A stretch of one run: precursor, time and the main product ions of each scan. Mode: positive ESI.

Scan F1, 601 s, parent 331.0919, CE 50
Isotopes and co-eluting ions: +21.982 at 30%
(92.097 0.377)
(124.007 0.885)
(142.018 1.000)
(146.860 0.289)
(185.024 0.575)
(203.034 0.780)
(226.050 0.648)
(321.350 0.367)

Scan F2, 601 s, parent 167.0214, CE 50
(56.335 0.256)
(62.106 0.207)
(84.960 1.000)
(111.145 0.263)

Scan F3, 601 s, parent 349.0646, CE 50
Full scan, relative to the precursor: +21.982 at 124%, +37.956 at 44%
(73.091 0.171)
(100.900 0.169)
(116.001 0.395)
(116.985 0.207)
(120.964 0.146)
(150.148 0.157)
(159.006 1.000)
(200.031 0.359)
(224.829 0.164)
(230.123 0.190)

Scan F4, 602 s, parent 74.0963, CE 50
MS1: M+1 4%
(46.065 0.118)
(74.096 1.000)

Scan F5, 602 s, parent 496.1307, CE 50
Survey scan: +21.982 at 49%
(104.102 0.885)
(116.954 0.676)
(126.620 0.821)
(152.347 0.721)
(190.636 0.729)
(357.772 1.000)

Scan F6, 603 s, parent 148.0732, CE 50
(57.053 0.029)
(84.044 0.390)
(85.048 1.000)
(86.032 0.021)
(102.075 0.032)
(103.059 0.027)
(130.050 0.029)
(131.053 0.544)

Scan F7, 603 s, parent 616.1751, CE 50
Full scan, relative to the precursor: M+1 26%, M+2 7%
(482.116 0.127)
(497.146 0.602)
(498.152 0.680)
(557.163 0.749)
(616.178 1.000)

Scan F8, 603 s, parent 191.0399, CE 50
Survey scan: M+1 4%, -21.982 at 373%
(56.986 0.085)
(58.646 0.078)
(99.036 0.078)
(102.683 0.070)
(128.686 0.069)
(178.649 0.069)
(191.040 1.000)

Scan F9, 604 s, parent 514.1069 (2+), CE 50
(128.734 0.541)
(168.943 0.567)
(179.972 0.489)
(240.988 0.680)
(281.007 0.685)
(324.050 1.000)
(369.046 0.850)
(981.146 0.441)

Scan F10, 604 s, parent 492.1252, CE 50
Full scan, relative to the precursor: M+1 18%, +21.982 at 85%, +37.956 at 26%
(102.900 0.825)
(163.153 1.000)
(266.286 0.845)
(471.752 0.819)
(480.736 0.899)

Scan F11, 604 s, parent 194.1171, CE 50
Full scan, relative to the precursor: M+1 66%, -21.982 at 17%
(58.065 0.259)
(105.001 0.085)
(107.049 0.229)
(135.044 1.000)
(194.118 0.487)

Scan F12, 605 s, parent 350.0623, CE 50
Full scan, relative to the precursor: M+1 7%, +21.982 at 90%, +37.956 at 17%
(116.998 1.000)
(140.998 0.950)
(147.036 0.718)
(341.234 0.665)

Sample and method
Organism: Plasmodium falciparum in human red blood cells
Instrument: Thermo Orbitrap Exploris 240
Strain: PfD7-GFP
Material: red blood cells
Time: 12 h
Dose: 41 µM
Health: infected
Sample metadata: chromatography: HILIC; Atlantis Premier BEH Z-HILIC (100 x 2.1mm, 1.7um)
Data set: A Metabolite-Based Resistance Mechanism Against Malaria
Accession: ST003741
